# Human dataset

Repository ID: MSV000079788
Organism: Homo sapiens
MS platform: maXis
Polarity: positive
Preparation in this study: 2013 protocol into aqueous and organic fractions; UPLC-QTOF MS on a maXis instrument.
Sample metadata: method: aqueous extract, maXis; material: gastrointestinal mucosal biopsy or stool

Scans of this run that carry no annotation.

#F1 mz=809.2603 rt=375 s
265.1700;3,
221.1438;13,
199.1293;8,
190.1241;4,
178.1195;5,
177.1165;59,
175.0999;9,
168.1109;9,
159.1057;4,
155.1024;23,
146.0969;30,
134.0923;5,
133.0894;100,
131.0735;7,
124.0837;38,
117.0936;8,
113.0626;4,
102.0701;36

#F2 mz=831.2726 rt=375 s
265.1709;4,
221.1439;15,
199.1301;6,
190.1241;4,
178.1192;4,
177.1167;61,
175.1004;7,
168.1106;10,
155.1031;19,
146.0972;30,
144.0805;4,
134.0924;6,
133.0896;100,
131.0734;7,
124.0839;37,
117.0938;6,
113.0623;4,
102.0702;30

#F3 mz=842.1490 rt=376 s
265.1293;4,
221.1091;13,
199.0986;7,
190.0947;5,
178.0920;4,
177.0890;56,
175.0732;8,
168.0844;12,
159.0800;5,
155.0786;21,
146.0746;29,
134.0716;6,
133.0689;100,
131.0527;6,
124.0645;39,
117.0757;7,
113.0451;4,
102.0544;32

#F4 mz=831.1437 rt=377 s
265.1294;5,
221.1094;13,
219.0937;4,
199.0985;8,
178.0921;4,
177.0889;63,
175.0732;9,
168.0845;9,
159.0806;4,
155.0780;22,
146.0745;32,
134.0714;6,
133.0685;100,
131.0530;8,
124.0643;42,
117.0756;8,
113.0449;5,
102.0542;47

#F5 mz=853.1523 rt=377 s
265.1295;5,
221.1090;14,
199.0984;8,
190.0949;4,
177.0891;61,
175.0725;11,
168.0845;11,
159.0802;5,
155.0784;20,
146.0743;30,
144.0577;5,
134.0718;6,
133.0687;100,
131.0530;7,
124.0643;39,
117.0755;7,
113.0450;4,
102.0544;34

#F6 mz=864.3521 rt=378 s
265.1107;4,
221.0942;13,
219.0789;4,
199.0858;7,
190.0817;4,
177.0771;50,
175.0613;8,
168.0736;9,
155.0679;18,
146.0646;29,
144.0484;4,
134.0627;5,
133.0598;100,
131.0443;5,
124.0561;33,
117.0680;6,
113.0377;4,
102.0474;31

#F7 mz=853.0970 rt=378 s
265.1112;7,
221.0941;17,
199.0851;10,
190.0826;7,
177.0767;72,
175.0604;9,
168.0735;12,
166.0558;5,
161.0852;5,
155.0681;23,
146.0646;38,
134.0628;7,
133.0597;100,
131.0444;6,
124.0560;50,
117.0679;10,
113.0376;6,
102.0472;40

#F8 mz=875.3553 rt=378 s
221.0941;15,
199.0848;7,
190.0817;5,
178.0797;5,
177.0770;57,
175.0615;8,
168.0737;9,
159.0693;5,
155.0678;21,
146.0644;27,
144.0477;6,
134.0621;5,
133.0597;100,
131.0437;9,
124.0561;31,
117.0674;7,
113.0370;4,
102.0473;29

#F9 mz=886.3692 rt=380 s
265.1131;5,
221.0964;16,
199.0874;10,
190.0835;5,
178.0820;5,
177.0788;58,
175.0630;7,
168.0747;10,
159.0716;5,
155.0696;16,
146.0662;28,
144.0504;5,
134.0639;6,
133.0610;100,
131.0451;7,
124.0575;37,
117.0685;9,
102.0485;34

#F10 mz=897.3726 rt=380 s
221.0964;17,
199.0870;8,
190.0839;5,
188.0677;5,
177.0789;59,
175.0632;9,
168.0753;11,
166.0586;6,
155.0699;15,
146.0663;28,
144.0488;6,
134.0634;5,
133.0612;100,
131.0452;7,
124.0574;33,
117.0687;7,
113.0390;5,
102.0483;30

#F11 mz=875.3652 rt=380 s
221.0958;12,
199.0873;10,
190.0829;4,
177.0785;48,
175.0631;9,
168.0744;11,
161.0855;3,
155.0697;26,
146.0657;22,
144.0492;5,
134.0641;6,
133.0608;100,
131.0446;6,
124.0571;32,
117.0685;8,
113.0381;7,
111.0518;4,
102.0484;32

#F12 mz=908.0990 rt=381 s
265.1064;6,
221.0894;14,
199.0803;9,
190.0773;6,
177.0732;52,
175.0571;8,
168.0694;11,
166.0534;5,
159.0659;5,
155.0651;15,
146.0614;30,
144.0447;7,
134.0599;7,
133.0569;100,
131.0412;7,
124.0532;35,
117.0649;7,
102.0450;29

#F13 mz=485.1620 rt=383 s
277.0152;10,
188.9891;10,
177.0629;47,
174.0261;19,
168.0610;12,
161.0017;16,
155.0569;22,
152.0158;16,
146.0538;28,
144.0387;10,
138.9940;11,
134.0512;10,
133.0501;100,
131.0319;18,
126.0084;10,
124.0467;48,
113.0298;10,
102.0393;66

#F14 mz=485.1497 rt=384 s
437.7761;5,
425.0919;8,
393.0872;6,
221.0681;6,
188.9848;8,
178.0625;11,
177.0585;42,
174.0204;8,
146.0514;18,
144.9760;7,
137.0229;11,
134.0469;13,
133.0460;100,
131.0289;6,
124.0432;33,
111.0384;6,
102.0367;59,
89.0334;9

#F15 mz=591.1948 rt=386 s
481.1283;7,
221.0770;14,
196.0311;8,
188.0509;7,
178.0674;7,
177.0629;63,
174.0233;8,
168.0597;14,
166.0434;12,
155.0564;15,
152.0163;8,
146.0529;48,
144.0366;27,
138.9942;7,
133.0493;100,
131.0310;7,
124.0459;43,
102.0392;50

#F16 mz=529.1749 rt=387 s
350.0910;31,
262.9854;36,
233.0019;46,
221.0773;52,
196.0301;33,
177.0630;93,
174.0231;39,
161.0005;62,
155.0557;38,
152.0139;42,
146.0523;45,
144.0368;35,
138.9929;39,
137.0249;35,
133.0496;90,
131.0239;33,
124.0440;60,
102.0390;100

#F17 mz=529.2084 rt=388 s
525.1766;13,
277.0361;20,
233.0180;18,
221.0902;21,
196.0437;21,
177.0744;79,
174.0334;15,
166.0543;14,
161.0098;18,
155.0653;15,
152.0262;26,
146.0623;39,
144.0471;16,
139.0040;25,
138.0043;19,
133.0582;100,
124.0539;57,
102.0462;70

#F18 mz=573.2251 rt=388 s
437.1418;6,
393.1240;6,
221.0918;6,
190.0768;5,
178.0778;5,
177.0739;60,
168.0698;9,
155.0651;18,
152.0309;4,
146.0624;22,
144.0454;8,
134.0603;7,
133.0577;100,
124.0539;35,
117.0651;6,
111.0486;8,
102.0458;56,
89.0416;6

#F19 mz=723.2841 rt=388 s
232.0777;17,
221.0919;17,
210.0721;23,
190.0797;20,
188.0630;45,
177.0738;81,
168.0714;17,
166.0542;55,
160.0098;17,
146.0628;31,
144.0463;60,
136.0467;33,
133.0571;100,
129.0750;34,
124.0546;30,
120.0552;21,
110.0478;22,
102.0446;32

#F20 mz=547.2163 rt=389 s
240.0621;19,
233.0220;16,
221.0890;16,
196.0447;18,
177.0749;100,
166.0533;16,
162.0115;16,
161.0119;16,
160.0119;19,
155.0666;23,
152.0269;40,
147.0042;20,
146.0616;34,
144.0457;25,
133.0569;97,
124.0539;58,
113.0359;17,
102.0458;57

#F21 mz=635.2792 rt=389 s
277.0474;22,
232.0876;26,
221.1019;27,
210.0816;23,
188.0711;23,
177.0827;60,
174.0432;17,
166.0632;27,
159.0659;20,
146.0705;45,
144.0525;56,
140.0085;16,
136.0510;23,
133.0632;100,
124.0612;49,
120.0603;16,
117.0736;16,
102.0505;45

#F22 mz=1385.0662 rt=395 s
730.8569;33,
684.8173;33,
656.8080;26,
656.3013;34,
631.7943;27,
369.1951;32,
284.1079;90,
249.1496;28,
213.1497;27,
201.1108;29,
200.0909;30,
191.1068;36,
189.1142;50,
143.1087;34,
136.0671;100,
129.0956;74,
120.0748;96,
110.0651;43

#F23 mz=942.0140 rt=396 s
889.5126;18,
889.0067;17,
840.3672;20,
824.4929;19,
823.9906;29,
823.4893;33,
772.9689;17,
716.9289;31,
716.4246;34,
356.1363;19,
277.1119;19,
259.1003;30,
242.1441;18,
216.0923;36,
187.0660;23,
173.1240;21,
129.0989;54,
120.0780;100

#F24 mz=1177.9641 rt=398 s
1047.0892;15,
716.4361;22,
656.8363;16,
656.5906;18,
656.3387;18,
581.2814;17,
397.2053;19,
284.1206;33,
266.1608;21,
259.1046;18,
219.1109;21,
216.0948;16,
189.1237;19,
173.1271;20,
136.0744;44,
129.1010;65,
120.0798;100,
110.0708;15

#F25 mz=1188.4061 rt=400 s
912.4705;25,
685.0926;25,
656.5760;33,
656.3277;26,
654.8127;31,
397.1942;25,
284.1171;57,
229.1101;27,
226.1478;28,
226.1147;27,
219.1060;33,
189.1191;31,
185.1628;27,
167.0805;27,
136.0729;80,
129.0992;85,
120.0771;100,
110.0697;34

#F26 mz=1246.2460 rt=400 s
874.7741;22,
685.1010;29,
684.8461;26,
656.5755;24,
397.1987;23,
355.1918;22,
284.1166;47,
231.0938;21,
226.1499;25,
226.1134;25,
203.0977;32,
189.1173;28,
183.1440;23,
143.1183;24,
136.0721;76,
129.0992;100,
120.0779;79,
110.0685;32

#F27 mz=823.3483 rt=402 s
312.1675;15,
283.1496;16,
272.1319;17,
256.1364;17,
212.1077;17,
211.1511;22,
201.1290;15,
187.0772;14,
185.0981;20,
173.1352;20,
173.0977;16,
159.0970;46,
136.0800;58,
130.0703;36,
129.1071;100,
120.0852;72,
110.0750;57,
102.0608;16

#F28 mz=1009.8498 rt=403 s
767.4722;30,
654.3790;21,
545.3095;22,
298.1499;21,
284.1344;26,
283.1527;22,
259.1131;30,
226.0924;28,
216.1041;46,
213.1662;62,
212.1089;28,
209.1126;25,
185.1721;67,
169.1058;35,
129.1070;93,
120.0840;100,
110.0748;83,
102.0591;26

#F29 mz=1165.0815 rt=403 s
685.1324;24,
657.1188;30,
397.2230;29,
348.1937;23,
284.1340;51,
245.0840;24,
213.1667;29,
201.1282;32,
189.1283;40,
185.1718;36,
143.1239;26,
136.0793;76,
132.1053;31,
129.1064;100,
120.0851;82,
119.0525;25,
110.0750;68,
103.0578;26

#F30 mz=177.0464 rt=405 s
150.0190;17,
149.0163;100,
122.0254;4,
121.0229;38,
93.0282;4
